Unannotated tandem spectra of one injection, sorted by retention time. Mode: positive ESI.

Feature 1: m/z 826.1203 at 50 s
```
622.0285;100
188.0714;33
623.0303;14
205.0975;7
189.0731;3
```

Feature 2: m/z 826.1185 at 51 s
```
622.0293;100
188.0698;37
623.0318;15
205.0979;7
189.0732;4
```

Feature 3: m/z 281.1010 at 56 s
```
136.0624;100
162.0418;56
137.0444;14
119.0364;11
166.0537;9
137.0672;9
219.0632;9
120.0772;7
85.0304;7
94.0378;7
262.0722;7
185.0076;6
91.0533;6
162.1115;6
165.1106;6
202.0419;6
179.0684;6
151.0441;6
```

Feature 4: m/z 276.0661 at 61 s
```
276.0694;100
177.0009;21
149.0055;19
258.0587;17
232.0727;11
231.0760;9
164.0272;8
258.0876;8
133.0784;7
144.0853;7
169.0556;6
114.0664;6
90.0584;6
215.0329;5
177.9118;5
178.0916;5
234.1039;5
105.0748;5
```

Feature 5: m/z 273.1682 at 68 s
```
258.0581;100
216.0133;60
149.0085;49
232.0786;27
217.0229;24
170.0796;19
123.0943;19
104.0690;19
189.0396;18
119.0507;17
207.1537;16
172.0531;16
165.1703;16
132.0461;15
150.0131;15
155.0790;15
153.0733;14
155.1305;14
```

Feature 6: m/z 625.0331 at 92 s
```
622.0284;100
623.0317;34
540.0062;14
477.9901;5
558.0163;5
541.0087;4
393.9702;4
475.9931;4
```

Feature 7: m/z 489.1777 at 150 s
```
211.0939;100
301.0764;16
212.0955;11
210.1304;9
208.0614;7
253.0634;7
329.1197;7
485.7269;6
329.1588;6
178.0474;6
129.1007;6
170.0788;6
434.0888;6
131.0858;5
235.0913;5
251.0770;5
466.2276;5
269.9762;5
```

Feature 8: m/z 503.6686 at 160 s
```
374.0644;100
375.0706;22
392.0774;17
315.1345;13
269.1265;10
348.0877;8
376.0699;7
136.0842;6
298.1018;5
156.0770;5
280.1035;5
379.0924;5
349.0980;5
255.1345;5
126.0858;5
468.3363;5
205.0517;4
396.1237;4
```

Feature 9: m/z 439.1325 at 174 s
```
391.0922;100
374.0657;85
375.0687;21
392.0937;15
348.0864;8
85.0297;5
393.0940;4
```

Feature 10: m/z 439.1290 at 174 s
```
374.0664;100
391.0927;91
392.0945;26
375.0665;21
348.0880;6
376.0764;4
393.0990;4
373.0833;3
```

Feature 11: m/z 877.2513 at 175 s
```
391.0905;100
877.2541;49
697.1877;30
535.1348;17
392.0946;15
698.1917;14
374.0554;14
145.0526;13
375.0672;9
188.0692;8
656.0643;8
859.2354;7
295.1570;7
536.1181;7
721.8600;6
114.1002;6
203.0830;6
847.5288;6
```

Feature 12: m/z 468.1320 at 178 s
```
374.0653;100
449.0965;45
375.0682;18
450.1008;11
348.0876;6
120.0796;6
168.0286;5
391.0920;5
450.2094;4
197.0778;4
307.1015;4
173.1275;4
267.0698;4
433.0983;3
138.0707;3
267.1242;3
451.0982;3
359.1292;3
```

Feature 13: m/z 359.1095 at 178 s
```
348.0843;100
200.1384;81
120.0814;69
86.0984;66
201.1259;51
349.0850;50
231.0854;49
245.0351;45
328.0535;40
155.1201;39
296.6739;37
285.9675;37
212.1868;36
332.0722;36
141.0675;35
214.1397;35
102.0624;35
177.0732;34
```

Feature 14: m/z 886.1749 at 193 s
```
265.1550;100
120.0807;83
622.0266;51
266.1563;23
219.1510;13
247.1423;6
623.0220;5
118.0856;4
819.4766;3
390.0346;3
856.2302;3
127.0377;3
449.1510;3
731.2951;3
121.0842;3
516.8916;3
```

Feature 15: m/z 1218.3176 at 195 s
```
408.0526;100
876.2024;78
1218.3196;52
714.1465;46
552.0967;41
409.0558;28
877.2015;25
1038.2543;25
715.1519;20
390.0407;14
1039.2588;11
553.0964;10
410.0584;9
732.1595;8
570.1018;8
716.1528;8
878.2067;7
858.1958;6
```

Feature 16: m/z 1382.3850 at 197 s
```
714.1501;100
876.2021;66
1382.3816;44
715.1503;28
390.0450;27
877.2020;24
1039.2692;21
408.0534;19
1380.3546;16
552.0953;16
1038.2549;13
534.0856;12
1200.3075;11
1201.3169;10
878.2090;10
716.1462;9
1202.2993;8
553.1248;7
```

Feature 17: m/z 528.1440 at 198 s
```
348.0857;100
408.0534;98
374.0649;50
390.0420;50
349.0846;20
409.0580;19
391.0448;13
375.0709;9
183.0891;9
129.0502;7
165.0778;6
162.0726;6
272.0638;5
284.1297;5
147.0652;5
182.0322;5
257.1265;4
410.0596;4
```

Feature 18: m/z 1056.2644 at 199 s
```
408.0527;100
714.1480;53
1056.2642;45
876.2006;33
552.0962;31
409.0565;18
390.0432;18
715.1531;17
877.2048;16
1038.2561;9
553.0988;8
570.1041;6
732.1603;6
348.0874;5
410.0531;5
716.1480;5
878.2065;4
1039.2566;4
```

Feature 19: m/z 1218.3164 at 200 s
```
714.1484;100
876.1984;50
1218.3165;46
715.1516;38
552.0953;29
390.0428;28
534.0867;21
877.2034;20
1038.2527;16
716.1539;13
408.0525;10
1039.2596;7
535.0889;7
553.0996;7
878.2004;7
1200.3105;5
391.0438;5
696.1412;4
```

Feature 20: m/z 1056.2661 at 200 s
```
714.1473;100
408.0533;68
1056.2623;55
390.0427;49
715.1486;42
552.0964;41
876.2007;36
409.0590;20
877.2081;19
716.1456;14
534.0844;13
553.1003;11
570.1053;11
391.0433;10
535.0859;9
348.0869;8
878.2005;7
374.0648;7
```

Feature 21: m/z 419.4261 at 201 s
```
390.0417;100
348.0862;72
374.0674;66
375.0706;26
201.0060;24
391.0501;24
192.0451;20
349.0924;20
219.0216;19
191.0386;17
392.0332;17
200.0422;13
408.0495;12
261.0258;11
201.0515;10
182.0317;10
127.0395;10
291.0449;9
```

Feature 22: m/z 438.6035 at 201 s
```
348.0871;100
374.0659;70
147.0430;54
390.0403;44
408.0551;41
204.1018;33
375.0694;21
349.0893;21
97.0322;16
409.0628;16
388.0984;14
167.0721;12
393.0797;12
119.0488;11
410.0601;11
275.1752;11
237.1091;11
127.0374;10
```

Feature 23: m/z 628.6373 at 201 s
```
390.0440;100
391.0492;37
374.0660;29
423.0835;16
408.0527;16
624.9835;12
552.1016;12
110.0736;11
545.1414;11
392.0432;11
173.1347;10
327.1382;10
120.0792;9
112.0518;9
622.0227;9
625.3453;8
348.0991;8
181.0528;8
```

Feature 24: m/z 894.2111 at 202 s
```
408.0530;100
894.2117;29
409.0566;21
552.0958;17
348.0859;14
714.1473;12
390.0420;8
374.0650;6
410.0544;5
876.1990;5
553.0982;4
715.1509;4
```

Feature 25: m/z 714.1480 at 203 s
```
408.0526;100
348.0864;74
392.0766;67
390.0413;67
714.1443;57
374.0651;35
536.1193;32
409.0569;22
391.0493;14
585.1395;11
410.0569;10
349.0903;8
552.1005;6
586.1422;6
423.0761;6
375.0681;6
537.1104;5
707.1978;5
```

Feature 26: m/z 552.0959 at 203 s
```
390.0431;100
552.0923;42
408.0545;35
391.0466;34
374.0661;24
348.0888;24
392.0415;13
349.0894;8
409.0511;7
175.1203;6
249.1333;6
375.0672;6
201.1223;5
383.0818;5
124.0770;5
116.0693;5
316.1237;4
270.1316;4
```

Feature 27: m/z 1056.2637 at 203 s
```
714.1476;100
1056.2633;53
390.0424;40
876.2007;35
715.1518;34
552.0946;29
534.0850;28
408.0537;15
877.2023;14
716.1500;11
391.0462;10
1038.2527;7
535.0877;7
553.1003;6
696.1375;5
878.2043;5
1039.2552;3
409.0557;3
```

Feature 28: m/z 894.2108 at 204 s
```
408.0529;100
894.2110;31
409.0569;21
552.0955;18
348.0856;15
714.1476;12
390.0443;9
876.2010;5
553.0947;5
410.0569;5
715.1528;4
374.0675;4
```

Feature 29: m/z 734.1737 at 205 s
```
408.0529;100
348.0865;34
734.1738;24
409.0558;23
374.0659;13
390.0434;12
552.0947;9
410.0538;7
349.0893;6
732.1588;6
553.1000;3
```

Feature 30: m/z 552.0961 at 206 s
```
392.0739;100
348.0870;84
374.0660;82
390.0436;61
408.0546;46
552.1011;42
391.0438;39
349.0927;29
473.1921;14
409.0536;11
518.1816;10
107.0476;10
342.1953;9
204.1255;9
209.0818;9
280.0914;9
173.1230;9
120.0828;9
```

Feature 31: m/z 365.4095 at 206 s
```
348.0877;100
349.0891;26
204.0101;11
147.0644;5
331.1212;5
178.0929;5
176.0204;5
135.0815;4
222.0224;4
350.0846;4
347.0792;4
257.9878;4
172.1152;4
149.0096;4
187.0215;3
310.2232;3
246.1909;3
178.0543;3
```

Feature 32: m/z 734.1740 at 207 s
```
408.0528;100
348.0859;41
409.0555;27
374.0652;18
734.1744;15
390.0435;14
732.1572;9
349.0896;9
552.0944;8
410.0542;7
375.0690;3
```

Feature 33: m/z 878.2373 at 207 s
```
698.1704;100
878.2341;94
536.1176;77
699.1714;26
537.1186;20
860.2233;15
392.0732;11
374.0633;10
408.0496;9
740.8899;8
518.1079;8
680.1644;7
700.1898;5
861.2280;5
375.0651;5
698.2511;4
554.1262;4
183.1502;4
```

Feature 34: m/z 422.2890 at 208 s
```
422.2856;100
404.2804;85
374.0629;34
386.2698;25
159.1161;21
251.1756;20
145.1026;19
348.0881;17
171.1183;14
147.0806;13
405.2831;11
299.2335;10
174.1366;10
129.1014;10
191.0952;10
318.0516;9
297.1167;9
136.0724;9
```

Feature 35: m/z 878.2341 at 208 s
```
536.1185;100
698.1707;98
878.2330;77
699.1729;32
537.1225;27
374.0659;12
860.2191;12
700.1781;7
680.1620;6
538.1223;6
554.1306;5
392.0715;5
861.2240;5
518.1123;4
```

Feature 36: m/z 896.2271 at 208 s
```
714.1475;100
390.0433;83
896.2256;75
534.0837;48
552.0948;42
408.0531;36
715.1511;35
391.0448;20
894.2092;15
716.1486;14
535.0881;13
553.1006;11
374.0633;8
696.1346;7
348.0863;7
409.0567;7
536.0854;5
392.0417;5
```

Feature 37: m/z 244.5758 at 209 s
```
198.0634;100
172.0867;91
218.0680;62
152.0321;48
113.9632;46
191.0476;45
121.0481;43
170.0663;42
161.0348;39
166.0336;37
183.0430;36
133.1036;35
130.0634;35
```

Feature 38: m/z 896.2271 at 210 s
```
390.0424;100
714.1483;84
896.2275;53
534.0857;44
552.0945;38
715.1517;33
408.0548;32
391.0467;22
553.0994;14
716.1516;11
894.2086;10
535.0886;10
374.0673;9
696.1346;6
392.0427;6
348.0863;6
409.0579;5
410.0524;3
```

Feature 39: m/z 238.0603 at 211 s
```
189.0659;100
134.0394;98
231.0895;91
137.0317;82
77.0422;80
163.0432;71
156.0492;64
215.0320;58
109.0727;58
161.1093;57
117.0725;57
174.0610;55
155.0623;51
161.0938;50
212.1610;50
172.0066;48
174.9880;48
213.0419;48
```

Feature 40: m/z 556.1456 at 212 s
```
392.0765;100
348.0868;42
556.1441;38
374.0661;24
393.0806;17
349.0905;10
375.0668;9
390.0333;4
552.0894;4
233.0913;4
554.1255;3
394.0753;3
```

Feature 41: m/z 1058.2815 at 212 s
```
714.1483;100
552.0959;83
408.0528;78
876.1982;49
1058.2782;48
715.1524;35
877.2056;29
553.1034;28
1056.2598;27
390.0366;25
696.1337;20
409.0584;18
716.1512;17
894.2162;16
374.0657;13
391.0470;13
554.0931;10
858.1909;8
```

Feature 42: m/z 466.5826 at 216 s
```
390.0415;100
391.0462;27
464.2706;16
182.9940;12
156.0769;12
374.0654;11
297.0450;10
279.0447;10
363.0598;9
257.0507;9
408.0584;9
181.1013;8
392.0354;8
237.0349;7
348.0860;7
177.0057;7
243.0152;7
211.1534;7
```

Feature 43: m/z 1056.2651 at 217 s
```
714.1487;100
552.0952;70
1056.2638;62
715.1534;32
876.2027;32
390.0438;26
553.1005;18
877.2088;10
716.1534;10
696.1328;7
1038.2576;7
534.0845;7
408.0530;5
391.0497;5
878.2039;5
554.0982;4
```

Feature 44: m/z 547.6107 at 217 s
```
390.0398;100
185.1606;23
136.0759;21
391.0440;20
215.1410;18
383.0849;17
348.0803;15
141.1000;14
408.0533;13
364.1525;13
374.0683;12
82.0660;12
321.0495;11
311.1479;11
534.0869;11
258.1695;11
349.1364;11
229.1140;10
```

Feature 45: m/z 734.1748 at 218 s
```
390.0426;100
408.0531;47
734.1741;42
391.0459;23
552.0957;22
348.0874;19
374.0661;18
534.0852;17
409.0565;12
553.0978;7
392.0436;6
535.0892;6
349.0896;4
375.0705;3
```

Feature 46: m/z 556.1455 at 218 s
```
556.1444;100
392.0756;81
374.0667;79
348.0867;66
375.0690;26
393.0798;20
349.0901;17
390.0450;9
554.1273;7
376.0695;4
110.0730;3
159.0921;3
157.1410;3
394.0792;3
```

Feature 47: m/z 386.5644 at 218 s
```
325.0666;100
239.0456;85
221.0379;79
167.0195;59
103.0394;51
257.0601;47
275.1407;42
147.0524;41
173.1345;40
136.0567;39
153.0102;38
313.0663;38
125.0639;38
142.9993;38
155.0582;37
191.0807;37
251.0927;37
132.0069;37
```

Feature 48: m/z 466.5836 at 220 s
```
390.0433;100
391.0463;21
464.1416;10
156.0750;9
201.0059;9
279.0385;7
392.0458;7
261.0318;6
137.0451;6
287.2062;5
219.0144;5
282.0808;5
348.0909;5
464.2843;5
341.0806;5
235.0716;5
297.0495;5
177.0530;5
```

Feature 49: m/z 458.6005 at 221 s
```
390.0426;100
374.0650;36
391.0482;24
348.0832;15
408.0511;8
369.0612;7
375.0693;7
392.0329;7
257.0945;6
210.0189;6
185.0942;6
180.1038;6
388.0794;6
156.0888;5
387.0637;5
312.0675;5
207.1348;5
409.0532;5
```

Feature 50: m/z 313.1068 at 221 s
```
120.0818;100
103.0554;19
253.0871;15
225.0900;11
249.0928;7
105.0336;6
166.0958;5
259.0737;5
146.0193;5
155.0999;5
267.1008;5
277.0896;5
165.0673;5
254.0836;4
107.0508;4
147.0436;4
121.1403;4
95.0613;4
```

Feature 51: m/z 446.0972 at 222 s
```
347.0803;100
446.0970;77
348.0825;28
320.0657;8
390.0446;8
275.0643;7
180.0465;7
175.1158;6
166.0605;6
244.1370;5
403.0901;5
429.0753;5
163.0609;5
226.1250;4
276.0700;4
128.0718;4
222.0529;4
405.0630;4
```

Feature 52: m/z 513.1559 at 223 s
```
374.0650;100
375.0690;24
348.0856;12
349.0905;8
510.1056;7
511.1088;6
392.0766;6
127.0400;5
```

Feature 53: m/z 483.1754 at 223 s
```
286.1333;100
156.0780;82
257.1293;77
438.2943;70
361.1511;67
375.0659;48
244.1206;47
285.1239;43
110.0722;43
393.1798;36
149.0949;35
303.1336;35
120.0818;32
205.0646;30
394.1845;29
287.1324;28
347.1692;28
465.1739;27
```

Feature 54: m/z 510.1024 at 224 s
```
374.0629;100
392.0782;46
510.1046;30
348.0823;27
120.0807;13
139.0487;13
202.0824;12
393.0814;12
328.1935;11
237.1212;11
427.1731;11
221.0875;10
375.0729;10
177.0525;10
199.0866;9
323.0896;9
258.1304;9
289.0951;9
```

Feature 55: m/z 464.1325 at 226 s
```
464.1328;100
348.0857;27
374.1032;12
390.0965;9
349.0906;6
133.0329;4
446.1240;4
420.1077;3
347.0750;3
150.0573;3
156.0796;3
375.1072;2
131.0916;2
360.0873;2
386.0985;2
391.0450;2
234.1181;2
446.2159;2
```

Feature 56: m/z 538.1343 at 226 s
```
538.1339;100
374.0655;48
392.0760;40
348.0847;29
349.0917;10
375.0695;8
393.0798;7
211.1498;3
351.0976;2
180.1011;2
429.0881;2
394.0811;2
181.0996;2
420.1928;2
167.0824;2
376.0610;2
225.1177;2
390.0408;2
```

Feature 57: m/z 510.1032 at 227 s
```
510.1032;100
374.0652;76
348.0853;37
392.0739;34
434.0814;17
375.0683;14
464.0967;13
349.0872;12
393.0799;7
465.1017;4
390.0417;3
254.1438;3
449.2936;2
435.0798;2
```

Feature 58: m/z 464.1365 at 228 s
```
464.1349;100
150.0580;24
133.0298;19
156.0776;15
390.0912;13
348.0900;11
360.0851;9
421.1097;8
110.0708;7
420.1087;7
374.0910;7
91.0546;6
104.0507;6
349.0827;6
277.2068;6
462.2476;6
339.0972;6
402.1613;6
```

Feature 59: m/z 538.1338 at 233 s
```
538.1353;100
348.0871;50
392.0772;49
374.0641;37
393.0787;15
349.0910;11
375.0666;8
130.0841;3
129.1017;3
374.1125;2
211.1094;2
273.1574;2
222.0577;2
429.2639;2
178.1079;2
110.0715;2
147.1091;2
403.1995;2
```

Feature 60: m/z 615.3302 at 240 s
```
535.3734;100
536.3738;34
517.3610;19
518.3707;8
499.3629;6
130.0851;5
160.0628;4
353.2460;4
388.2910;4
537.3849;4
129.1026;3
519.3748;3
159.0938;3
```

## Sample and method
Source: Mus musculus
Mass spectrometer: impact
Run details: method: C18 RP-UHPLC, Bruker Maxis Impact, positive ESI; extract: methanol-water (1:1); health: healthy; material: caecum tissue
Study: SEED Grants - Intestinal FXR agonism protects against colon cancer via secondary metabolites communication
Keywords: SEED Grants, Mouse, GNPS, Metabolomics
